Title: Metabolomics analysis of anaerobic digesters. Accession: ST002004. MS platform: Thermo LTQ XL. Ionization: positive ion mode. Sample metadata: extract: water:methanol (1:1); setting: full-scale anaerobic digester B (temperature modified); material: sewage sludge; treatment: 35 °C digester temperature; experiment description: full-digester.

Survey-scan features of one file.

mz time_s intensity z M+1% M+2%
59.060 890 1.9e6 - - -
64.015 891 7.4e5 - - -
158.996 895 8.3e5 - - -
158.012 895 3.9e5 - - -
140.001 896 1.2e6 - - -
164.110 897 8.4e6 - - -
79.989 897 9.6e5 - - -
200.023 899 5.0e6 - - -
64.015 903 7.1e5 1 2 -
59.060 904 1.7e6 - - -
79.989 904 8.2e5 - - -
60.044 905 8.6e5 1 2 -
158.996 906 7.4e5 - - -
64.015 906 7.1e5 - - -
59.060 907 2.0e6 1 1 -
79.989 908 9.6e5 1 2 -
60.044 908 8.8e5 - - -
164.110 909 7.3e6 - - -
60.044 910 7.4e5 - - -
59.060 911 1.9e6 - - -
123.091 911 4.4e5 - - -
59.060 913 1.7e6 - - -
79.989 914 8.5e5 - - -
59.060 916 1.8e6 - - -
158.996 920 5.6e5 - - -
59.060 922 1.8e6 - - -
64.015 922 6.4e5 - - -
59.060 923 1.4e6 - - -
164.110 925 7.5e6 - - -
79.989 929 8.9e5 - - -
140.001 929 7.1e5 - - -
164.110 930 7.1e6 - - -
64.015 930 6.1e5 - - -
123.091 930 5.0e5 - - -
79.989 931 1.0e6 - - -
79.989 933 8.4e5 - - -
59.060 934 2.0e6 - - -
60.044 934 9.5e5 - - -
79.989 935 9.1e5 - - -
164.110 936 7.0e6 1 0 -
140.002 939 6.6e5 - - -
79.989 941 7.9e5 - - -
164.110 943 6.3e6 - - -
59.060 943 1.9e6 1 2 -
158.996 943 5.3e5 - - -
123.091 943 4.9e5 - - -
140.001 944 7.7e5 - - -
60.044 945 9.0e5 - - -
64.015 945 6.3e5 - - -
79.989 946 8.8e5 - - -
59.060 947 2.0e6 - - -
158.996 947 4.3e5 - - -
64.015 949 5.7e5 - - -
123.091 949 4.2e5 - - -
218.033 951 4.6e5 - - -
60.044 952 7.8e5 - - -
64.015 954 5.2e5 - - -
59.060 955 2.0e6 - - -
60.044 956 9.4e5 - - -
64.015 956 6.5e5 - - -
59.060 957 2.1e6 - - -
79.989 957 1.0e6 1 1 -
79.989 960 7.5e5 1 2 -
59.060 961 1.9e6 - - -
59.060 965 1.9e6 - - -
164.110 966 7.2e6 - - -
64.015 966 6.1e5 - - -
59.060 967 2.0e6 - - -
164.110 968 6.4e6 - - -
60.044 969 8.5e5 - - -
59.060 970 1.8e6 - - -
60.044 970 8.2e5 - - -
79.989 975 8.5e5 - - -
123.091 975 5.4e5 - - -
181.028 976 4.8e5 - - -
60.044 978 8.3e5 - - -
59.060 979 2.1e6 - - -
79.989 982 8.7e5 - - -
60.044 982 8.6e5 1 2 -
60.044 985 8.2e5 - - -
60.044 986 8.2e5 - - -
123.091 987 5.3e5 - - -
59.060 989 2.0e6 1 1 -
79.989 991 8.7e5 - - -
59.060 992 1.8e6 - - -
59.060 994 2.1e6 - - -
79.989 994 7.2e5 - - -
59.060 996 1.9e6 - - -
60.044 996 7.7e5 - - -
64.015 997 5.3e5 - - -
164.110 998 6.8e6 1 0 -
60.044 998 7.9e5 - - -
79.989 999 8.1e5 - - -
123.091 999 5.4e5 - - -
140.001 999 5.2e5 - - -
181.028 999 4.5e5 - - -
60.044 1001 6.9e5 - - -
59.060 1002 2.0e6 - - -
60.044 1003 8.7e5 - - -
140.001 1005 5.8e5 - - -
64.015 1006 5.3e5 1 1 -
59.060 1007 2.0e6 - - -
164.110 1012 6.9e6 - - -
59.060 1012 2.0e6 - - -
79.989 1012 8.7e5 - - -
59.060 1016 1.9e6 - - -
79.989 1018 7.9e5 - - -
123.091 1018 5.6e5 - - -
140.001 1018 5.4e5 - - -
64.015 1018 5.3e5 1 2 -
60.044 1019 7.8e5 - - -
59.060 1020 1.9e6 - - -
60.044 1021 8.3e5 - - -
59.060 1023 1.8e6 - - -
59.060 1024 1.7e6 - - -
164.110 1025 6.4e6 - - -
59.060 1026 1.9e6 - - -
64.015 1028 4.6e5 - - -
59.060 1029 1.7e6 - - -
79.989 1031 5.8e5 - - -
59.060 1034 1.9e6 - - -
60.044 1034 7.7e5 - - -
79.989 1035 7.7e5 1 2 -
123.091 1035 4.9e5 1 2 -
140.001 1035 3.9e5 - - -
59.060 1037 1.7e6 - - -
140.001 1039 4.8e5 - - -
164.110 1042 7.0e6 - - -
60.044 1042 6.6e5 - - -
123.091 1043 5.1e5 1 4 -
59.060 1044 1.8e6 1 1 -
60.044 1044 7.8e5 - - -
64.015 1045 4.9e5 - - -
59.060 1046 1.7e6 1 2 -
60.044 1047 6.9e5 - - -
79.989 1048 7.8e5 - - -
59.060 1050 1.8e6 - - -
79.989 1051 6.2e5 - - -
59.060 1053 2.0e6 - - -
60.044 1053 8.0e5 - - -
164.110 1054 6.9e6 - - -
59.060 1056 1.9e6 - - -
64.015 1056 4.9e5 - - -
59.060 1058 2.0e6 - - -
164.110 1059 7.2e6 - - -
59.060 1061 1.9e6 - - -
200.023 1061 1.7e6 - - -
123.091 1061 5.7e5 - - -
59.060 1062 1.9e6 - - -
79.989 1063 7.3e5 - - -
64.015 1063 4.6e5 - - -
140.001 1065 3.8e5 - - -
59.060 1070 1.8e6 1 2 -
79.989 1070 7.5e5 - - -
60.044 1070 7.3e5 - - -
64.015 1070 4.4e5 - - -
164.110 1074 7.2e6 - - -
64.015 1074 4.7e5 - - -
59.060 1076 1.8e6 - - -
60.044 1078 6.7e5 - - -
79.989 1078 7.3e5 - - -
164.110 1080 7.1e6 - - -
59.060 1080 1.9e6 - - -
79.989 1080 7.0e5 - - -
59.060 1082 1.8e6 - - -
60.044 1082 6.5e5 - - -
60.044 1086 7.4e5 - - -
79.989 1086 7.2e5 - - -
164.110 1087 7.2e6 - - -
59.060 1087 1.8e6 - - -
59.060 1091 1.9e6 - - -
79.989 1091 6.6e5 - - -
123.091 1093 5.9e5 - - -
60.044 1094 6.4e5 - - -
59.060 1095 1.5e6 1 2 -
64.015 1099 4.5e5 - - -
59.060 1100 2.0e6 - - -
79.989 1100 7.2e5 - - -
60.044 1100 6.7e5 - - -
79.989 1104 6.8e5 - - -
60.044 1105 6.1e5 - - -
59.060 1106 1.8e6 - - -
60.044 1106 6.2e5 - - -
164.110 1108 7.4e6 - - -
60.044 1109 6.3e5 - - -
64.015 1109 3.7e5 - - -
60.044 1111 6.6e5 - - -
79.989 1111 6.5e5 - - -
79.989 1112 5.5e5 - - -
59.060 1113 1.6e6 - - -
164.110 1114 7.5e6 - - -
123.091 1114 5.2e5 - - -
64.015 1114 4.2e5 1 2 -
59.060 1115 1.8e6 - - -
60.044 1117 6.4e5 - - -
200.023 1118 1.3e6 - - -
164.110 1119 7.9e6 - - -
79.989 1120 6.7e5 - - -
123.091 1120 5.2e5 1 3 -
79.989 1124 6.7e5 - - -
164.110 1125 7.7e6 - - -
59.060 1126 1.9e6 - - -
60.044 1126 6.6e5 - - -
123.091 1126 5.4e5 - - -
64.015 1126 4.0e5 - - -
59.060 1128 1.6e6 1 2 -
60.044 1130 5.9e5 - - -
164.110 1131 8.0e6 - - -
79.989 1131 6.5e5 - - -
59.060 1134 1.7e6 - - -
59.060 1138 1.7e6 - - -
59.060 1139 1.7e6 - - -
79.989 1139 6.1e5 - - -
59.060 1141 1.6e6 - - -
164.110 1142 7.5e6 - - -
60.044 1144 6.2e5 - - -
123.091 1148 5.4e5 - - -
64.015 1150 3.9e5 1 3 -
59.060 1151 1.8e6 - - -
79.989 1153 5.3e5 - - -
123.091 1153 5.1e5 - - -
59.060 1154 1.7e6 - - -
164.110 1156 6.7e6 - - -
79.989 1157 5.8e5 - - -
59.060 1158 1.8e6 - - -
123.091 1159 5.5e5 - - -
123.091 1165 5.3e5 - - -
79.989 1165 6.9e5 - - -
59.060 1167 1.6e6 - - -
60.044 1167 6.1e5 - - -
164.110 1172 8.3e6 - - -
59.060 1172 1.7e6 - - -
79.989 1172 6.2e5 - - -
64.015 1172 3.9e5 - - -
200.023 1173 1.0e6 - - -
60.044 1173 5.9e5 - - -
123.091 1173 5.3e5 1 4 -
59.060 1173 1.8e6 - - -
60.044 1177 4.9e5 - - -
164.110 1179 8.1e6 - - -
59.060 1179 1.8e6 1 1 -
123.091 1179 5.1e5 - - -
59.060 1181 1.5e6 - - -
59.060 1187 1.3e6 - - -
164.110 1191 8.4e6 - - -
200.023 1191 8.8e5 - - -
123.091 1191 5.2e5 - - -
79.989 1192 6.3e5 1 1 -
59.060 1193 1.5e6 - - -
123.091 1193 4.3e5 - - -
200.023 1194 8.3e5 - - -
60.044 1194 5.4e5 - - -
59.060 1195 1.7e6 - - -
79.989 1195 5.9e5 1 1 -
60.044 1197 5.1e5 - - -
59.060 1199 1.6e6 - - -
123.091 1199 4.7e5 - - -
79.989 1200 5.8e5 - - -
59.060 1202 1.6e6 - - -
79.989 1203 6.0e5 - - -
123.091 1203 3.8e5 - - -
164.110 1206 8.3e6 - - -
123.091 1206 5.1e5 - - -
200.023 1208 8.0e5 - - -
59.060 1209 1.7e6 1 1 -
79.989 1209 5.9e5 - - -
123.091 1211 3.8e5 - - -
59.060 1212 1.5e6 - - -
59.060 1214 1.7e6 - - -
164.110 1215 8.6e6 - - -
59.060 1217 1.8e6 - - -
200.023 1217 7.9e5 - - -
123.091 1217 4.9e5 - - -
60.044 1219 4.8e5 - - -
79.989 1221 5.4e5 - - -
79.989 1223 5.8e5 - - -
59.060 1227 1.3e6 - - -
59.060 1229 1.5e6 - - -
79.989 1229 5.5e5 - - -
123.091 1229 4.6e5 - - -
59.060 1236 1.5e6 - - -
123.091 1236 5.1e5 - - -
60.044 1237 4.3e5 - - -
59.060 1239 1.3e6 - - -
60.044 1243 5.1e5 1 2 -
164.110 1244 8.7e6 - - -
79.989 1244 6.0e5 - - -
59.060 1245 1.7e6 - - -
79.989 1245 5.8e5 - - -
59.060 1247 1.4e6 - - -
123.091 1250 4.3e5 - - -
164.110 1251 9.0e6 - - -
165.109 1251 3.8e5 - - -
59.060 1252 1.6e6 - - -
79.989 1252 5.5e5 - - -
200.023 1257 5.9e5 - - -
79.989 1257 5.3e5 - - -
59.060 1260 1.5e6 - - -
60.044 1261 4.8e5 1 1 -
123.091 1263 4.3e5 - - -
59.060 1268 1.5e6 - - -
164.110 1270 8.9e6 - - -
123.091 1271 4.3e5 - - -
59.060 1272 1.6e6 - - -
79.989 1273 5.2e5 - - -
60.044 1274 4.4e5 1 2 -
165.109 1276 3.7e5 - - -
164.110 1277 8.9e6 - - -
123.091 1277 3.9e5 - - -
59.060 1278 1.4e6 - - -
79.989 1278 5.7e5 - - -
59.060 1280 1.4e6 - - -
164.110 1281 9.1e6 - - -
59.060 1282 1.5e6 - - -
79.989 1288 5.3e5 - - -
165.109 1288 3.8e5 - - -
123.091 1289 4.1e5 - - -
165.109 1292 3.9e5 - - -
59.060 1293 1.6e6 - - -
164.110 1294 9.0e6 - - -
60.044 1298 4.4e5 - - -
59.060 1299 1.5e6 1 1 -
165.109 1302 4.1e5 - - -
79.989 1305 4.7e5 1 1 -
164.110 1308 9.2e6 - - -
59.060 1308 1.3e6 - - -
123.091 1309 3.8e5 1 2 -
59.060 1311 1.5e6 - - -
60.044 1311 4.1e5 - - -
164.110 1314 9.4e6 - - -
59.060 1314 1.4e6 - - -
165.109 1314 3.9e5 - - -
59.060 1320 1.2e6 - - -
79.989 1321 4.1e5 1 1 -
164.110 1322 8.6e6 - - -
59.060 1322 1.5e6 - - -
164.110 1326 9.0e6 - - -
165.109 1326 4.2e5 1 5 -
165.109 1333 4.4e5 - - -
164.110 1334 9.7e6 - - -
59.060 1334 1.7e6 1 2 -
79.989 1334 5.6e5 - - -
60.044 1337 3.9e5 - - -
79.989 1337 4.1e5 - - -
79.989 1339 4.9e5 - - -
60.044 1339 3.8e5 - - -
123.091 1339 3.7e5 - - -
79.989 1341 4.6e5 - - -
59.060 1345 1.4e6 - - -
164.110 1346 9.2e6 - - -
79.989 1346 4.6e5 - - -
165.109 1348 3.9e5 - - -
59.060 1350 1.4e6 - - -
60.044 1350 4.2e5 - - -
59.060 1354 1.3e6 - - -
164.110 1355 9.2e6 - - -
59.060 1355 1.5e6 - - -
79.989 1355 4.2e5 - - -
165.109 1355 4.2e5 - - -
79.989 1357 4.4e5 - - -
59.060 1358 1.4e6 - - -
165.113 1360 5.8e5 - - -
60.044 1360 3.7e5 - - -
59.060 1362 1.2e6 - - -
165.109 1366 3.9e5 - - -
59.060 1366 1.3e6 - - -
79.989 1368 4.4e5 - - -
59.060 1370 1.3e6 - - -
60.044 1373 3.7e5 1 1 -
164.110 1374 9.4e6 - - -
59.060 1374 1.5e6 - - -
79.989 1385 4.7e5 - - -
59.060 1386 1.3e6 - - -
59.060 1392 1.5e6 1 2 -
164.110 1393 8.2e6 - - -
79.989 1400 4.1e5 - - -
59.060 1404 1.3e6 - - -
59.060 1408 1.3e6 - - -
164.110 1410 7.8e6 - - -
79.989 1412 4.1e5 1 1 -
59.060 1421 1.3e6 - - -
164.110 1422 7.2e6 - - -
59.060 1422 1.2e6 - - -
79.989 1425 3.9e5 - - -
59.060 1425 1.2e6 - - -
164.110 1426 7.2e6 - - -
59.060 1429 1.1e6 - - -
59.060 1431 1.3e6 - - -
79.989 1432 3.8e5 - - -
59.060 1438 1.3e6 - - -
164.110 1440 6.1e6 - - -
59.060 1440 1.2e6 - - -
164.110 1442 5.8e6 - - -
79.989 1444 3.8e5 - - -
59.060 1445 1.3e6 - - -
59.060 1450 1.2e6 - - -
79.989 1450 3.8e5 - - -
59.060 1452 1.2e6 - - -
59.060 1457 1.2e6 - - -
164.110 1458 5.5e6 - - -
59.060 1459 1.2e6 - - -
59.060 1461 1.2e6 - - -
59.060 1467 9.6e5 - - -
59.060 1469 1.0e6 - - -
59.060 1473 1.0e6 - - -
59.060 1475 1.0e6 - - -
59.060 1479 1.2e6 - - -
164.110 1480 4.2e6 - - -
164.110 1486 3.5e6 - - -
59.060 1488 1.0e6 - - -
59.060 1489 8.5e5 - - -
164.110 1491 3.2e6 - - -
59.060 1491 9.3e5 - - -
79.989 1492 3.9e5 - - -
